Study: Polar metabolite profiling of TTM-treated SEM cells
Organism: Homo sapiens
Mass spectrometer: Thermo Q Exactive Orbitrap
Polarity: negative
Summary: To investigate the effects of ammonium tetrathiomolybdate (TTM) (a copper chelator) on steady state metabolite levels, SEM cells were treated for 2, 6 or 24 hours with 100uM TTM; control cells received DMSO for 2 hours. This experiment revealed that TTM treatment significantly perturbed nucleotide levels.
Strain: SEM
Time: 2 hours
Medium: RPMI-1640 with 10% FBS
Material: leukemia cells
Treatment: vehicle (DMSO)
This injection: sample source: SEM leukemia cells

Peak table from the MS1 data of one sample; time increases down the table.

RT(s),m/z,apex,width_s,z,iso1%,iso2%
445,322.979,3.0e5,7,-,-,-
446,166.044,6.3e5,17,-,-,-
446,219.014,5.7e5,18,-,-,-
446,157.050,4.2e5,9,-,-,-
448,105.047,1.1e6,16,-,-,-
448,105.032,1.0e6,9,-,-,-
448,105.005,8.2e5,9,-,-,-
448,261.025,3.6e5,21,-,-,-
448,423.023,3.4e5,23,-,-,-
449,343.023,5.4e5,10,-,-,-
449,200.997,3.1e5,10,-,-,-
450,318.044,1.1e6,16,-,-,-
450,296.062,8.4e5,9,-,-,-
450,222.991,5.0e5,16,-,-,-
450,304.067,4.0e5,16,-,-,-
450,340.034,3.9e5,18,-,-,-
450,194.993,3.6e5,16,-,-,-
451,213.040,2.5e6,23,-,-,-
451,187.072,2.0e6,16,-,-,-
451,218.024,7.5e5,15,-,-,-
451,218.027,5.6e5,13,-,-,-
451,171.066,4.0e5,20,-,-,-
451,301.084,3.5e5,8,-,-,-
451,428.049,3.2e5,9,-,-,-
451,169.098,2.2e5,9,-,-,-
452,287.040,1.3e6,18,-,-,-
452,296.012,6.2e5,23,-,-,-
452,276.025,4.8e5,23,-,-,-
452,278.998,4.7e5,13,-,-,-
452,290.056,3.0e5,8,-,-,-
452,169.061,2.7e5,7,-,-,-
452,91.731,2.4e5,6,-,-,-
453,292.067,1.9e6,22,-,-,-
453,106.041,1.6e6,9,-,-,-
453,449.074,1.0e6,17,-,-,-
453,82.030,8.3e5,7,-,-,-
453,109.040,7.8e5,7,-,-,-
453,295.056,4.3e5,23,-,-,-
453,96.009,3.7e5,23,-,-,-
453,220.082,3.3e5,12,-,-,-
453,212.056,3.2e5,14,-,-,-
454,105.049,7.3e5,21,-,-,-
454,130.019,5.2e5,16,-,-,-
454,144.030,4.6e5,13,-,-,-
454,228.051,4.4e5,24,-,-,-
454,139.040,3.9e5,13,-,-,-
454,300.072,3.6e5,24,-,-,-
454,338.018,3.4e5,9,-,-,-
454,120.070,2.8e5,10,-,-,-
456,401.123,7.7e5,14,-,-,-
456,221.030,6.5e5,33,-,-,-
456,273.061,5.3e5,35,-,-,-
456,220.046,5.2e5,22,-,-,-
456,274.037,5.1e5,9,-,-,-
456,118.014,5.1e5,24,-,-,-
456,286.970,5.0e5,16,-,-,-
456,156.030,4.3e5,23,-,-,-
456,214.035,3.7e5,15,-,-,-
456,198.004,3.1e5,8,-,-,-
456,181.014,3.0e5,7,-,-,-
456,167.035,2.9e5,7,-,-,-
457,229.035,2.1e6,22,-,-,-
457,322.058,9.8e5,12,-,-,-
457,171.997,8.8e5,14,-,-,-
457,208.993,8.3e5,21,-,-,-
457,301.037,5.3e5,18,-,-,-
457,130.019,4.9e5,10,-,-,-
457,85.029,4.5e5,8,-,-,-
457,195.029,3.8e5,9,-,-,-
457,190.028,3.6e5,12,-,-,-
457,242.067,3.6e5,9,-,-,-
457,123.902,3.5e5,13,-,-,-
457,221.066,3.3e5,8,-,-,-
457,360.093,3.2e5,21,-,-,-
458,297.008,2.0e6,23,-,-,-
458,329.032,1.6e6,15,-,-,-
458,320.043,1.6e6,23,-,-,-
458,272.088,1.6e6,17,-,-,-
458,274.025,1.4e6,18,-,-,-
458,276.052,9.8e5,14,-,-,-
458,426.034,9.1e5,18,-,-,-
458,186.040,7.1e5,21,-,-,-
458,251.040,6.9e5,21,-,-,-
458,406.067,6.4e5,29,-,-,-
458,91.022,6.0e5,30,-,-,-
458,485.125,5.9e5,12,-,-,-
458,382.081,5.1e5,10,-,-,-
458,168.030,5.0e5,26,-,-,-
458,227.067,4.7e5,17,-,-,-
458,96.977,4.7e5,28,-,-,-
458,408.956,4.1e5,10,-,-,-
458,142.051,4.0e5,26,-,-,-
458,373.077,3.1e5,12,-,-,-
458,294.009,2.7e5,12,-,-,-
459,154.014,3.2e6,32,-,-,-
459,86.025,1.2e6,21,-,-,-
459,389.073,1.0e6,20,-,-,-
459,419.034,8.1e5,21,-,-,-
459,408.095,8.1e5,15,-,-,-
459,319.047,7.3e5,14,-,-,-
459,276.072,6.7e5,10,-,-,-
459,400.036,6.0e5,17,-,-,-
459,299.040,5.6e5,29,-,-,-
459,219.013,5.2e5,13,-,-,-
459,137.024,5.1e5,25,-,-,-
459,351.093,4.2e5,16,-,-,-
459,102.019,4.1e5,22,-,-,-
459,343.067,3.6e5,16,-,-,-
459,328.035,3.4e5,12,-,-,-
459,122.991,3.2e5,24,-,-,-
459,241.035,3.2e5,15,-,-,-
460,217.035,3.2e6,20,-,-,-
460,303.051,2.0e6,14,-,-,-
460,262.056,1.5e6,20,-,-,-
460,206.030,1.4e6,33,-,-,-
460,232.063,9.8e5,16,-,-,-
460,331.047,9.4e5,12,-,-,-
460,151.996,7.9e5,17,-,-,-
460,100.040,7.9e5,31,-,-,-
460,616.086,7.9e5,18,-,-,-
460,391.079,6.1e5,12,-,-,-
460,348.074,5.9e5,16,-,-,-
460,375.056,5.9e5,9,-,-,-
460,376.068,3.8e5,9,-,-,-
460,376.057,3.6e5,14,-,-,-
460,291.082,2.7e5,9,-,-,-
461,381.078,3.4e6,18,-,-,-
461,234.061,2.5e6,17,-,-,-
461,301.056,1.7e6,16,-,-,-
461,293.068,1.6e6,13,-,-,-
461,359.061,1.5e6,16,-,-,-
461,289.056,1.5e6,24,-,-,-
461,197.009,8.9e5,29,-,-,-
461,260.058,8.7e5,14,-,-,-
461,306.082,8.2e5,26,-,-,-
461,230.066,8.1e5,30,-,-,-
461,399.089,7.5e5,15,-,-,-
461,435.094,5.9e5,18,-,-,-
461,155.035,5.3e5,26,-,-,-
461,159.030,4.7e5,15,-,-,-
461,290.088,4.5e5,52,-,-,-
461,88.988,4.2e5,21,-,-,-
461,109.029,3.9e5,7,-,-,-
461,283.045,3.9e5,17,-,-,-
461,422.074,3.3e5,9,-,-,-
461,377.089,3.0e5,7,-,-,-
463,295.067,1.6e6,17,-,-,-
463,331.067,1.6e6,28,-,-,-
463,333.062,1.0e6,12,-,-,-
463,270.007,8.2e5,13,-,-,-
463,359.042,8.1e5,13,-,-,-
463,204.051,7.7e5,28,-,-,-
463,294.082,6.7e5,16,-,-,-
463,192.040,6.7e5,23,-,-,-
463,112.985,6.3e5,26,-,-,-
463,393.067,6.3e5,24,-,-,-
463,129.056,5.2e5,16,-,-,-
463,378.084,4.6e5,15,-,-,-
463,392.100,4.3e5,14,-,-,-
463,218.066,4.1e5,23,-,-,-
463,158.046,3.9e5,10,-,-,-
463,438.105,3.6e5,7,-,-,-
463,226.035,3.4e5,14,-,-,-
463,460.899,3.3e5,17,-,-,-
463,479.084,3.3e5,13,-,-,-
464,334.058,3.3e6,12,-,-,-
464,407.063,2.9e6,33,1,15,-
464,379.088,2.6e6,18,1,19,-
464,321.082,2.2e6,17,1,17,37
464,321.063,1.7e6,29,-,-,-
464,172.025,1.5e6,29,-,-,-
464,396.970,1.3e6,36,-,-,-
464,191.056,1.3e6,13,-,-,-
464,437.073,1.3e6,15,-,-,-
464,110.024,1.2e6,25,-,-,-
464,351.073,1.2e6,16,-,-,-
464,350.053,9.1e5,9,-,-,-
464,423.094,8.3e5,12,-,-,-
464,375.074,7.8e5,15,-,-,-
464,405.084,7.7e5,16,-,-,-
464,173.045,6.9e5,17,-,-,-
464,327.019,6.9e5,12,-,-,-
464,315.052,6.8e5,13,-,-,-
464,406.079,6.5e5,22,-,-,-
464,239.003,6.4e5,15,-,-,-
464,394.991,6.3e5,24,-,-,-
464,433.079,6.2e5,10,-,-,-
464,249.025,5.7e5,21,-,-,-
464,170.009,5.6e5,20,-,-,-
464,421.090,5.4e5,6,-,-,-
464,285.025,5.2e5,26,-,-,-
464,392.064,4.3e5,14,-,-,-
464,391.088,4.2e5,13,-,-,-
464,178.992,3.7e5,14,-,-,-
464,256.046,3.5e5,15,-,-,-
464,185.009,3.4e5,6,-,-,-
465,360.990,1.1e6,15,-,-,-
465,361.058,1.1e6,15,-,-,-
465,304.035,9.3e5,12,-,-,-
465,243.050,5.7e5,22,-,-,-
465,302.051,5.5e5,15,-,-,-
465,153.019,5.4e5,28,-,-,-
465,303.035,4.6e5,18,-,-,-
465,352.068,4.5e5,13,-,-,-
465,286.056,4.2e5,14,-,-,-
465,161.045,4.0e5,9,-,-,-
465,200.056,3.7e5,22,-,-,-
465,162.012,3.6e5,27,-,-,-
465,172.958,3.4e5,9,-,-,-
465,176.056,3.4e5,16,-,-,-
465,157.087,3.2e5,23,-,-,-
465,139.003,3.1e5,21,-,-,-
466,113.024,8.3e5,22,-,-,-
466,348.054,5.8e5,7,-,-,-
466,171.102,5.6e5,40,-,-,-
466,136.040,3.7e5,8,-,-,-
466,324.065,2.7e5,13,-,-,-
467,335.078,3.4e6,10,-,-,-
467,135.034,1.4e6,8,-,-,-
467,363.074,1.3e6,16,-,-,-
467,367.068,7.7e5,15,-,-,-
467,345.063,7.4e5,9,-,-,-
467,314.088,6.7e5,14,-,-,-
467,395.063,6.2e5,12,-,-,-
467,265.001,5.7e5,15,-,-,-
467,451.089,5.4e5,8,-,-,-
467,123.008,4.1e5,33,-,-,-
467,354.067,3.6e5,28,-,-,-
467,401.039,3.0e5,10,-,-,-
468,362.053,1.3e6,12,-,-,-
468,376.049,1.2e6,8,-,-,-
468,349.058,1.0e6,13,-,-,-
468,399.023,9.5e5,13,-,-,-
468,364.069,9.1e5,12,-,-,-
468,463.089,7.3e5,7,-,-,-
468,185.968,7.0e5,15,-,-,-
468,363.056,6.6e5,15,-,-,-
468,359.079,6.1e5,17,-,-,-
468,306.036,5.1e5,14,-,-,-
468,391.068,5.0e5,29,-,-,-
468,419.063,4.7e5,13,-,-,-
468,257.030,4.7e5,16,-,-,-
468,318.083,4.6e5,24,-,-,-
468,387.038,4.6e5,12,-,-,-
468,393.104,4.6e5,23,-,-,-
468,304.067,4.5e5,9,-,-,-
468,424.972,4.5e5,10,-,-,-
468,89.007,4.4e5,13,-,-,-
468,243.062,4.4e5,20,-,-,-
468,85.029,4.0e5,14,-,-,-
468,378.073,3.9e5,8,-,-,-
468,419.083,3.7e5,9,-,-,-
469,393.083,1.4e6,8,-,-,-
469,379.069,1.4e6,15,-,-,-
469,287.052,9.0e5,17,-,-,-
469,386.094,6.7e5,13,-,-,-
469,171.139,6.1e5,15,-,-,-
469,409.079,5.3e5,21,-,-,-
469,274.056,4.5e5,65,-,-,-
469,124.988,4.4e5,24,-,-,-
469,364.057,3.5e5,8,-,-,-
469,332.030,3.3e5,6,-,-,-
471,333.027,1.4e6,10,-,-,-
471,465.069,1.0e6,10,-,-,-
471,435.058,8.6e5,10,-,-,-
471,390.104,7.9e5,28,-,-,-
471,133.014,4.8e5,29,-,-,-
471,264.044,4.2e5,25,-,-,-
471,261.072,3.8e5,9,-,-,-
471,292.074,3.6e5,29,-,-,-
471,128.010,2.9e5,9,-,-,-
472,223.065,1.9e6,14,1,23,-
472,315.064,1.4e6,10,1,29,-
472,312.000,9.3e5,13,-,-,-
472,365.072,8.7e5,26,-,-,-
472,325.041,6.4e5,13,-,-,-
472,212.056,4.9e5,13,-,-,-
472,138.968,4.3e5,8,-,-,-
472,292.997,3.9e5,6,-,-,-
472,185.987,2.7e5,10,-,-,-
473,236.077,6.8e5,15,-,-,-
473,314.067,5.1e5,7,-,-,-
473,160.025,4.8e5,21,-,-,-
473,432.106,4.6e5,7,-,-,-
474,105.023,1.4e6,15,-,-,-
474,164.038,8.2e5,10,-,-,-
474,126.019,4.6e5,25,-,-,-
474,161.026,4.3e5,10,-,-,-
474,127.040,4.0e5,20,-,-,-
474,139.040,2.8e5,7,-,-,-
475,291.052,2.3e6,10,-,-,-
475,153.030,1.7e6,29,-,-,-
475,372.074,1.4e6,8,-,-,-
475,105.016,1.3e6,5,-,-,-
475,363.037,9.5e5,12,-,-,-
475,247.026,9.4e5,14,-,-,-
475,388.984,7.8e5,9,-,-,-
475,808.120,5.3e5,9,-,-,-
476,163.031,3.2e6,6,-,-,-
476,345.074,3.1e6,10,1,21,-
476,109.040,2.0e6,10,-,-,-
476,446.990,1.9e6,8,-,-,-
476,375.085,1.7e6,8,-,-,-
476,403.110,1.2e6,7,-,-,-
476,353.053,8.6e5,8,-,-,-
476,404.986,7.3e5,15,-,-,-
476,387.066,6.5e5,9,-,-,-
478,80.965,1.3e6,63,-,-,-
478,293.068,1.3e6,6,-,-,-
478,457.028,1.1e6,6,-,-,-
478,76.970,9.1e5,41,-,-,-
478,219.175,6.0e5,16,-,-,-
478,83.014,6.0e5,8,-,-,-
479,371.028,2.7e6,9,-,-,-
479,429.034,1.2e6,10,-,-,-
479,202.048,7.6e5,9,-,-,-
479,246.061,6.6e5,13,-,-,-
479,325.058,5.1e5,10,-,-,-
481,418.995,2.1e6,10,-,-,-
481,337.088,2.1e6,15,-,-,-
481,487.038,1.9e6,15,-,-,-
481,262.061,1.2e6,11,-,-,-
482,211.001,1.2e6,11,-,-,-
482,216.051,8.9e5,10,-,-,-
482,95.980,8.8e5,14,-,-,-
483,87.009,2.6e6,30,-,-,-
483,163.015,2.0e6,14,-,-,-
483,353.018,1.4e6,13,-,-,-
483,101.004,1.3e6,8,-,-,-
484,291.083,2.6e6,18,-,-,-
484,351.054,1.8e6,16,-,-,-
484,401.039,1.8e6,9,-,-,-
486,71.014,3.1e6,20,-,-,-
486,229.976,2.6e6,31,-,-,-
486,461.059,2.1e6,8,-,-,-
486,489.054,1.9e6,10,-,-,-
486,161.026,1.4e6,25,-,-,-
487,320.997,2.6e6,16,-,-,-
487,321.044,2.5e6,25,-,-,-
487,316.990,1.5e6,17,-,-,-
489,266.030,1.3e6,9,-,-,-
490,244.046,2.0e6,20,-,-,-
490,318.082,9.8e5,18,-,-,-
492,118.014,2.1e6,11,-,-,-
492,189.051,2.0e6,17,-,-,-
492,135.048,1.3e6,23,-,-,-
492,351.093,1.0e6,8,-,-,-
492,177.040,8.5e5,20,-,-,-
494,277.056,2.0e6,21,-,-,-
494,285.025,7.4e5,14,-,-,-
495,135.073,2.1e6,10,-,-,-
495,226.012,6.4e5,10,-,-,-
496,393.078,1.5e6,14,-,-,-
496,202.035,1.2e6,34,-,-,-
496,152.996,8.0e5,13,-,-,-
497,396.970,2.5e6,13,-,-,-
497,155.000,9.9e5,11,-,-,-
498,201.802,2.2e6,9,-,-,-
498,364.041,1.6e6,14,-,-,-
498,135.014,1.1e6,10,-,-,-
499,183.006,1.1e6,17,-,-,-
499,377.033,7.8e5,14,-,-,-
499,83.014,4.0e5,12,-,-,-
500,426.937,3.4e6,10,-,-,-
500,164.836,2.8e6,8,-,-,-
500,351.002,2.7e6,8,-,-,-
500,259.984,2.1e6,7,-,-,-
500,276.986,2.0e6,7,-,-,-
500,407.063,1.7e6,7,-,-,-
500,275.012,1.5e6,14,-,-,-
500,276.040,1.5e6,9,-,-,-
500,152.989,1.4e6,14,-,-,-
500,251.046,1.1e6,15,-,-,-
500,260.992,1.1e6,9,-,-,-
500,205.035,9.6e5,14,-,-,-
500,379.069,9.1e5,24,-,-,-
500,162.040,9.0e5,10,-,-,-
500,304.035,8.9e5,9,-,-,-
500,246.056,7.5e5,10,-,-,-
500,140.035,6.6e5,20,-,-,-
500,252.072,5.1e5,8,-,-,-
502,305.032,3.3e6,10,-,-,-
502,369.013,2.3e6,10,-,-,-
502,145.014,2.0e6,29,-,-,-
502,134.865,1.7e6,23,-,-,-
502,236.077,1.6e6,28,-,-,-
502,390.036,1.4e6,10,-,-,-
502,212.056,1.4e6,20,-,-,-
502,446.990,5.1e5,15,-,-,-
503,132.868,2.6e6,25,-,-,-
503,362.041,2.2e6,17,-,-,-
503,217.083,2.0e6,12,-,-,-
503,218.035,1.1e6,6,-,-,-
503,333.082,8.3e5,9,-,-,-
503,269.030,7.7e5,13,-,-,-
503,109.040,4.8e5,12,-,-,-
503,135.894,4.4e5,12,-,-,-
503,438.077,4.4e5,14,-,-,-
504,546.956,1.9e6,20,-,-,-
504,112.985,1.9e6,26,-,-,-
